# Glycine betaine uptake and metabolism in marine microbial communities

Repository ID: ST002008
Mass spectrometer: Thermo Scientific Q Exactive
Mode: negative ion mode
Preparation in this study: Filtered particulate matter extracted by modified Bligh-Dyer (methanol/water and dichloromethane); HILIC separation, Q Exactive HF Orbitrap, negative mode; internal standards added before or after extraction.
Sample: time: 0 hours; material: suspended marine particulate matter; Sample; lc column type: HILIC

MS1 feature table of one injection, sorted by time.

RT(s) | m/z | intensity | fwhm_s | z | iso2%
267 | 82.029 | 4.9e5 | 5 | - | -
267 | 121.051 | 4.6e5 | 7 | - | -
267 | 118.040 | 4.2e5 | 16 | - | -
267 | 136.051 | 4.2e5 | 21 | - | -
267 | 123.055 | 4.1e5 | 16 | - | -
267 | 134.035 | 3.9e5 | 7 | - | -
267 | 148.051 | 3.8e5 | 13 | - | -
267 | 133.051 | 3.8e5 | 8 | - | -
267 | 186.078 | 3.5e5 | 13 | - | -
267 | 138.066 | 2.8e5 | 6 | - | -
267 | 177.077 | 2.3e5 | 17 | - | -
267 | 95.024 | 2.3e5 | 6 | - | -
267 | 96.056 | 1.9e5 | 9 | - | -
267 | 161.082 | 1.6e5 | 9 | - | -
269 | 130.040 | 5.2e5 | 13 | - | -
269 | 131.035 | 4.4e5 | 12 | - | -
269 | 157.051 | 3.6e5 | 8 | - | -
269 | 90.009 | 1.7e5 | 8 | - | -
269 | 144.056 | 1.7e5 | 11 | - | -
269 | 103.039 | 1.3e5 | 23 | - | -
269 | 189.078 | 1.3e5 | 9 | - | -
270 | 228.014 | 2.1e5 | 25 | - | -
271 | 60.967 | 2.4e5 | 25 | - | -
272 | 61.017 | 3.1e5 | 11 | - | -
273 | 60.957 | 3.2e5 | 67 | - | -
273 | 166.957 | 1.2e5 | 8 | - | -
274 | 65.013 | 5.6e5 | 8 | - | -
274 | 336.327 | 1.3e5 | 16 | - | -
274 | 60.870 | 6.4e5 | 9 | - | -
274 | 171.067 | 5.2e5 | 13 | - | -
274 | 82.040 | 3.8e5 | 8 | - | -
274 | 159.067 | 3.7e5 | 5 | - | -
274 | 147.067 | 3.0e5 | 11 | - | -
275 | 115.039 | 2.0e5 | 50 | - | -
277 | 150.066 | 3.5e5 | 16 | - | -
278 | 87.008 | 9.2e4 | 8 | - | -
281 | 273.917 | 1.0e5 | 19 | - | -
282 | 61.983 | 2.0e5 | 8 | - | -
283 | 207.945 | 1.8e5 | 20 | - | -
284 | 209.949 | 6.2e5 | 7 | - | -
284 | 63.991 | 1.6e5 | 7 | - | -
285 | 68.013 | 2.9e5 | 13 | - | -
285 | 92.024 | 2.8e5 | 12 | - | -
287 | 95.024 | 1.1e5 | 6 | - | -
288 | 82.029 | 2.9e5 | 21 | - | -
288 | 65.013 | 2.7e5 | 16 | - | -
288 | 61.991 | 2.1e5 | 23 | - | -
288 | 60.974 | 1.9e5 | 15 | - | -
288 | 114.019 | 1.3e5 | 7 | - | -
288 | 112.985 | 1.2e5 | 6 | - | -
289 | 154.086 | 1.4e5 | 11 | - | -
290 | 60.967 | 2.0e5 | 11 | - | -
290 | 138.066 | 1.7e5 | 13 | - | -
290 | 94.029 | 7.8e4 | 8 | - | -
291 | 112.998 | 1.2e5 | 27 | - | -
294 | 61.004 | 1.7e5 | 8 | - | -
294 | 336.328 | 1.2e5 | 12 | - | -
296 | 94.000 | 1.3e5 | 17 | - | -
297 | 163.062 | 3.0e5 | 20 | - | -
297 | 148.051 | 2.2e5 | 14 | - | -
299 | 114.935 | 5.6e5 | 10 | - | -
299 | 74.990 | 3.3e5 | 15 | - | -
300 | 228.013 | 1.5e5 | 8 | - | -
302 | 357.062 | 2.0e5 | 22 | - | -
302 | 246.930 | 1.0e5 | 12 | - | -
303 | 121.051 | 4.0e5 | 8 | - | -
303 | 133.051 | 3.0e5 | 9 | - | -
303 | 130.040 | 2.9e5 | 5 | - | -
303 | 61.999 | 1.9e5 | 20 | - | -
306 | 180.957 | 1.5e5 | 73 | - | -
306 | 61.027 | 3.1e5 | 18 | - | -
306 | 60.957 | 1.9e5 | 7 | - | -
306 | 103.998 | 1.5e5 | 24 | - | -
307 | 92.049 | 1.3e5 | 34 | - | -
308 | 117.928 | 1.8e5 | 39 | - | -
308 | 101.023 | 7.8e4 | 11 | - | -
309 | 228.011 | 1.4e5 | 15 | - | -
310 | 186.078 | 1.3e5 | 8 | - | -
310 | 227.201 | 1.2e5 | 13 | - | -
310 | 178.026 | 1.2e5 | 5 | - | -
311 | 60.957 | 2.8e5 | 32 | - | -
311 | 261.096 | 2.6e5 | 40 | - | -
313 | 114.935 | 6.7e5 | 21 | - | -
313 | 188.939 | 3.4e5 | 53 | - | -
313 | 194.905 | 7.5e4 | 8 | - | -
314 | 112.985 | 1.1e5 | 16 | - | -
315 | 68.013 | 2.3e5 | 9 | - | -
315 | 294.904 | 2.2e5 | 68 | - | -
315 | 107.043 | 2.0e5 | 10 | - | -
315 | 110.035 | 1.4e5 | 7 | - | -
315 | 129.091 | 9.9e4 | 19 | - | -
317 | 239.140 | 1.1e5 | 8 | - | -
318 | 61.007 | 1.7e5 | 7 | - | -
318 | 154.087 | 1.3e5 | 24 | - | -
320 | 60.870 | 6.5e5 | 8 | - | -
320 | 73.028 | 4.8e5 | 41 | - | -
320 | 228.932 | 3.8e5 | 67 | - | -
320 | 145.051 | 6.3e5 | 6 | - | -
320 | 91.029 | 5.3e5 | 7 | - | -
320 | 136.051 | 3.6e5 | 6 | - | -
320 | 82.040 | 3.6e5 | 6 | - | -
320 | 105.045 | 3.6e5 | 11 | - | -
320 | 118.040 | 3.3e5 | 5 | - | -
320 | 121.051 | 3.3e5 | 13 | - | -
320 | 92.024 | 3.2e5 | 4 | - | -
320 | 163.062 | 3.0e5 | 7 | - | -
320 | 148.051 | 2.8e5 | 6 | - | -
320 | 171.067 | 2.5e5 | 19 | - | -
320 | 138.066 | 2.0e5 | 7 | - | -
320 | 94.029 | 1.2e5 | 6 | - | -
320 | 173.082 | 8.7e4 | 5 | - | -
322 | 162.959 | 3.8e5 | 66 | - | -
322 | 311.169 | 1.7e5 | 27 | - | -
326 | 135.043 | 1.2e5 | 9 | - | -
327 | 71.013 | 4.3e5 | 34 | - | -
327 | 137.044 | 2.3e5 | 22 | - | -
327 | 178.080 | 2.1e5 | 23 | - | -
327 | 61.999 | 1.6e5 | 15 | - | -
327 | 96.008 | 1.0e5 | 9 | - | -
329 | 63.999 | 1.7e5 | 7 | - | -
329 | 334.896 | 1.3e5 | 31 | - | -
329 | 146.024 | 1.2e5 | 30 | - | -
330 | 61.027 | 3.6e5 | 41 | - | -
330 | 105.935 | 1.6e5 | 71 | - | -
330 | 112.985 | 1.3e5 | 16 | - | -
331 | 135.944 | 4.0e5 | 64 | - | -
331 | 129.091 | 1.2e5 | 5 | - | -
331 | 103.998 | 1.2e5 | 38 | - | -
332 | 560.876 | 1.6e5 | 17 | - | -
332 | 199.036 | 1.2e5 | 11 | - | -
332 | 131.070 | 9.7e4 | 6 | - | -
333 | 141.001 | 9.7e4 | 15 | - | -
334 | 61.028 | 1.6e5 | 7 | - | -
335 | 135.097 | 1.1e5 | 14 | - | -
335 | 473.283 | 9.3e4 | 5 | - | -
336 | 76.969 | 1.8e5 | 167 | - | -
338 | 60.870 | 5.7e5 | 8 | - | -
338 | 92.049 | 1.1e5 | 14 | - | -
339 | 180.093 | 3.4e5 | 26 | - | -
341 | 99.925 | 7.4e4 | 11 | - | -
342 | 228.005 | 2.0e5 | 50 | - | -
342 | 74.993 | 1.8e5 | 44 | - | -
342 | 154.087 | 1.3e5 | 13 | - | -
344 | 60.974 | 1.3e5 | 6 | - | -
344 | 334.896 | 1.1e5 | 10 | - | -
347 | 112.998 | 1.4e5 | 10 | - | -
347 | 336.328 | 1.2e5 | 25 | - | -
348 | 114.935 | 5.5e5 | 8 | - | -
348 | 92.024 | 6.0e5 | 7 | - | -
348 | 120.056 | 5.6e5 | 7 | - | -
348 | 136.051 | 5.3e5 | 8 | - | -
348 | 82.029 | 5.0e5 | 6 | - | -
348 | 111.055 | 4.0e5 | 8 | - | -
348 | 148.051 | 3.7e5 | 7 | - | -
348 | 99.019 | 3.1e5 | 7 | - | -
348 | 124.051 | 2.7e5 | 6 | - | -
348 | 114.019 | 1.5e5 | 8 | - | -
348 | 111.019 | 9.7e4 | 8 | - | -
349 | 560.876 | 1.8e5 | 6 | - | -
350 | 146.024 | 1.1e5 | 13 | - | -
352 | 114.935 | 6.1e5 | 5 | - | -
352 | 166.957 | 1.5e5 | 24 | - | -
352 | 239.140 | 1.3e5 | 6 | - | -
352 | 243.160 | 1.1e5 | 11 | - | -
353 | 112.984 | 9.3e4 | 5 | - | -
354 | 172.007 | 1.4e5 | 12 | - | -
355 | 246.930 | 1.1e5 | 10 | - | -
356 | 138.019 | 1.8e5 | 54 | - | -
357 | 135.065 | 1.6e5 | 13 | - | -
359 | 61.027 | 2.7e5 | 9 | - | -
359 | 129.091 | 1.3e5 | 29 | - | -
361 | 61.003 | 2.8e5 | 9 | - | -
361 | 560.877 | 9.3e4 | 5 | - | -
362 | 131.035 | 1.4e5 | 7 | - | -
362 | 115.039 | 1.3e5 | 33 | - | -
362 | 122.035 | 1.1e5 | 8 | - | -
362 | 280.265 | 8.2e4 | 6 | - | -
363 | 171.067 | 2.2e5 | 8 | - | -
363 | 186.078 | 1.9e5 | 7 | - | -
363 | 140.985 | 1.0e5 | 11 | - | -
364 | 112.998 | 9.7e4 | 13 | - | -
370 | 61.027 | 2.9e5 | 6 | - | -
371 | 63.999 | 1.4e5 | 9 | - | -
371 | 92.049 | 1.3e5 | 6 | - | -
372 | 65.013 | 5.5e5 | 5 | - | -
372 | 163.062 | 3.1e5 | 7 | - | -
372 | 164.035 | 1.8e5 | 40 | - | -
372 | 186.078 | 1.7e5 | 4 | - | -
372 | 99.019 | 1.7e5 | 14 | - | -
372 | 175.062 | 1.4e5 | 6 | - | -
372 | 96.056 | 9.3e4 | 6 | - | -
373 | 145.051 | 4.4e5 | 9 | - | -
373 | 86.024 | 2.8e5 | 10 | - | -
373 | 65.997 | 2.3e5 | 7 | - | -
373 | 114.019 | 2.1e5 | 15 | - | -
373 | 138.066 | 2.1e5 | 6 | - | -
373 | 281.998 | 1.8e5 | 31 | - | -
373 | 100.039 | 1.3e5 | 7 | - | -
373 | 61.027 | 3.0e5 | 13 | - | -
373 | 154.087 | 1.4e5 | 26 | - | -
